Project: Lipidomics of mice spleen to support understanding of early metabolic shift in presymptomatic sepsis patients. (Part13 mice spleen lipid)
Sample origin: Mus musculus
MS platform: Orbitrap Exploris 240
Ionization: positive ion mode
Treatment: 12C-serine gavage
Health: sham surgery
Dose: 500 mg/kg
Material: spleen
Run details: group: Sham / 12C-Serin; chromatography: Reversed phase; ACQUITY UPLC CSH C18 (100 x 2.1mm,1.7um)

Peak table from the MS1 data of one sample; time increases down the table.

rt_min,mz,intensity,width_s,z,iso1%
4.93,783.110,8.1e5,5,1,63
4.93,746.155,7.1e5,5,-,-
4.93,747.152,5.5e5,5,1,51
4.93,804.227,3.7e5,5,1,80
4.93,614.468,2.3e5,6,-,-
4.93,818.241,2.2e5,5,1,75
4.94,790.211,1.6e6,5,1,66
4.95,864.575,5.9e5,5,1,54
4.95,468.389,2.0e5,76,-,-
4.96,836.199,1.3e6,5,1,73
4.96,752.546,7.5e5,5,1,57
4.96,696.483,6.3e5,5,1,46
4.96,430.988,2.8e5,7,-,-
4.98,645.476,8.3e5,6,2,77
4.99,430.653,3.3e5,6,1,13
5.01,519.139,8.2e5,5,1,47
5.02,503.108,4.6e5,5,1,44
5.02,624.255,1.8e5,5,1,53
5.04,878.570,4.7e5,5,1,55
5.08,804.554,6.6e5,8,1,50
5.11,469.365,3.1e5,5,-,-
5.11,566.213,3.1e5,5,1,52
5.11,822.146,2.2e5,5,1,65
5.11,675.544,2.0e5,7,1,53
5.12,429.373,5.8e5,5,1,43
5.12,972.164,2.3e5,10,1,89
5.12,448.391,1.9e5,5,-,-
5.13,840.575,8.2e5,6,1,54
5.15,814.559,9.7e5,6,1,48
5.15,797.533,3.0e5,6,1,48
5.16,684.455,2.2e5,5,1,59
5.17,535.170,5.0e5,5,1,52
5.17,552.197,2.5e5,7,1,52
5.18,778.538,4.3e5,7,1,52
5.19,672.454,3.7e5,13,1,49
5.19,900.560,2.3e5,5,1,52
5.19,599.365,1.8e5,13,1,49
5.20,926.249,3.3e5,6,1,93
5.20,788.543,1.8e5,5,1,39
5.23,650.470,4.5e5,7,1,42
5.23,577.381,2.5e5,6,1,42
5.24,678.507,4.5e5,7,1,44
5.25,523.324,1.8e5,5,-,-
5.26,669.155,8.7e5,5,1,59
5.26,524.329,2.0e5,5,1,29
5.26,707.112,2.0e5,4,1,59
5.27,645.475,1.9e5,7,2,99
5.28,780.554,8.0e5,7,1,47
5.30,804.227,2.0e6,5,1,76
5.30,783.110,1.9e6,5,1,69
5.30,767.135,1.2e6,5,-,-
5.30,768.136,1.0e6,5,1,68
5.30,818.242,9.8e5,5,1,78
5.30,745.154,3.1e5,5,1,61
5.30,763.545,2.5e5,5,1,62
5.30,776.195,1.8e5,6,1,57
5.32,701.560,1.2e6,7,1,44
5.32,673.168,2.0e5,7,-,-
5.32,283.175,1.8e5,74,-,-
5.33,445.120,1.0e6,9,1,35
5.34,790.559,1.6e6,7,1,48
5.34,462.147,1.5e6,8,1,42
5.34,612.200,1.0e6,7,1,57
5.34,773.533,7.5e5,6,1,42
5.34,795.515,3.2e5,6,1,43
5.34,339.290,2.3e5,6,1,27
5.34,811.480,2.0e5,7,1,38
5.35,806.559,2.5e5,9,1,21
5.35,755.520,1.8e5,5,1,57
5.38,804.554,1.7e6,9,1,49
5.38,808.512,1.2e6,7,1,55
5.39,553.895,2.4e5,8,2,56
5.39,690.269,1.7e5,11,-,-
5.40,426.431,5.4e5,5,1,28
5.40,926.250,2.2e5,7,-,-
5.40,214.918,2.1e5,76,-,-
5.40,745.876,2.0e5,2,-,-
5.41,712.293,6.9e5,5,1,53
5.41,697.253,2.7e5,6,-,-
5.41,927.251,2.4e5,6,1,74
5.42,912.197,1.7e6,5,1,87
5.42,704.522,1.3e6,12,1,44
5.42,355.070,7.3e5,5,1,30
5.42,726.305,5.0e5,5,1,66
5.42,691.172,4.5e5,5,1,62
5.42,482.405,2.5e5,78,-,-
5.44,202.078,1.3e6,7,1,12
5.44,684.454,1.1e6,5,1,47
5.44,940.229,5.7e5,7,1,74
5.44,968.261,4.3e5,5,1,68
5.44,611.365,3.9e5,5,1,50
5.44,671.183,3.2e5,5,-,-
5.44,577.127,2.8e5,5,1,43
5.44,299.062,2.6e5,5,-,-
5.44,656.424,2.3e5,3,1,41
5.44,955.243,2.0e5,6,1,80
5.44,804.266,1.9e5,7,-,-
5.44,933.694,1.9e5,7,-,-
5.44,954.242,1.8e5,6,-,-
5.44,933.126,1.8e5,5,1,71
5.44,711.269,1.8e5,5,-,-
5.45,203.086,2.2e5,8,-,-
5.45,650.471,1.7e5,7,-,-
5.46,512.416,1.8e5,76,-,-
5.47,716.229,7.3e5,5,1,64
5.47,728.523,3.2e5,7,1,54
5.48,419.314,3.1e5,7,2,39
5.48,744.261,1.7e5,33,-,-
5.49,880.584,2.1e5,9,1,61
5.50,837.620,4.7e5,6,1,50
5.52,897.481,2.2e5,7,1,62
5.54,859.533,5.7e5,5,1,51
5.54,834.528,5.0e5,9,1,53
5.54,881.515,4.1e5,6,1,52
5.54,599.504,3.7e5,6,1,45
5.54,752.536,2.0e5,13,1,54
5.55,818.242,9.1e5,5,1,71
5.56,804.226,9.3e5,5,1,70
5.56,767.136,5.4e5,5,1,62
5.56,783.110,5.4e5,5,1,73
5.56,1034.798,3.9e5,5,1,63
5.56,745.154,3.0e5,5,1,75
5.57,517.903,1.4e6,5,2,68
5.63,788.269,2.5e5,6,1,79
5.66,650.470,2.6e5,8,1,44
5.66,640.232,1.7e5,7,1,57
5.67,940.229,1.0e6,7,1,87
5.67,933.127,2.0e5,6,1,94
5.68,912.197,1.9e6,6,1,85
5.68,612.200,1.3e6,7,1,58
5.68,968.260,8.8e5,6,1,96
5.68,954.244,3.3e5,6,1,90
5.69,625.519,2.6e5,7,1,55
5.70,902.576,2.1e6,7,1,51
5.70,885.549,4.8e5,7,1,48
5.71,754.564,1.6e6,5,1,53
5.71,698.499,1.2e6,5,1,47
5.71,907.531,2.8e5,8,1,55
5.72,726.531,5.5e5,5,1,54
5.72,740.547,3.2e5,5,1,41
5.73,784.513,1.7e6,7,1,48
5.73,762.507,8.2e5,6,1,48
5.73,812.523,6.7e5,6,1,49
5.73,714.215,6.6e5,6,-,-
5.73,852.556,5.0e5,7,1,42
5.73,716.213,3.4e5,6,-,-
5.73,802.535,2.7e5,7,1,56
5.73,840.575,2.5e5,6,1,54
5.73,739.376,1.8e5,12,1,51
5.74,816.574,2.4e5,7,1,42
5.76,836.199,1.8e6,6,1,79
5.76,801.162,2.4e5,5,1,60
5.76,752.521,2.1e5,7,1,35
5.78,864.232,6.1e5,5,1,88
5.78,715.215,4.5e5,6,-,-
5.80,804.553,2.8e5,8,1,53
5.81,393.339,1.8e5,5,-,-
5.82,940.228,1.6e6,6,1,91
5.83,790.575,2.5e5,9,-,-
5.84,968.260,1.6e6,7,1,93
5.84,954.244,5.8e5,7,1,76
5.84,933.127,3.6e5,6,1,80
5.85,689.559,9.9e5,7,1,43
5.85,914.546,2.8e5,8,1,82
5.85,917.145,2.3e5,7,1,80
5.85,858.483,2.2e5,7,1,71
5.87,654.247,1.2e6,5,1,56
5.87,355.070,2.6e5,6,1,33
5.87,647.144,2.3e5,6,-,-
5.88,371.101,1.5e6,7,1,28
5.88,445.120,5.0e5,7,1,37
5.88,668.263,2.5e5,5,1,51
5.90,878.575,3.9e5,7,1,42
5.90,787.066,2.4e5,7,2,84
5.90,525.046,2.0e5,8,3,100
5.91,810.528,6.8e5,11,1,48
5.93,368.389,4.1e5,5,1,26
5.93,928.591,2.1e5,6,1,51
5.94,760.512,6.0e5,8,1,42
5.94,517.903,4.1e5,7,2,59
5.94,792.552,2.9e5,7,1,57
5.95,892.607,1.9e5,6,1,69
5.96,790.212,1.0e6,5,1,72
5.97,783.110,3.3e5,6,1,66
5.97,818.240,2.5e5,7,1,79
5.98,804.226,4.2e5,6,1,72
5.99,670.242,4.7e5,8,1,58
5.99,692.523,3.0e5,9,1,44
5.99,778.535,2.8e5,10,1,51
6.00,593.158,1.7e6,6,1,54
6.06,972.163,2.2e5,5,1,60
6.08,847.605,2.0e5,4,1,40
6.09,685.187,1.9e6,5,-,-
6.09,686.186,1.5e6,6,-,-
6.09,595.137,1.3e6,5,1,51
6.09,687.185,1.2e6,7,1,51
6.09,828.552,9.4e5,6,1,52
6.09,723.143,7.3e5,3,1,60
6.09,438.379,2.0e5,76,-,-
6.10,856.585,9.3e5,7,-,-
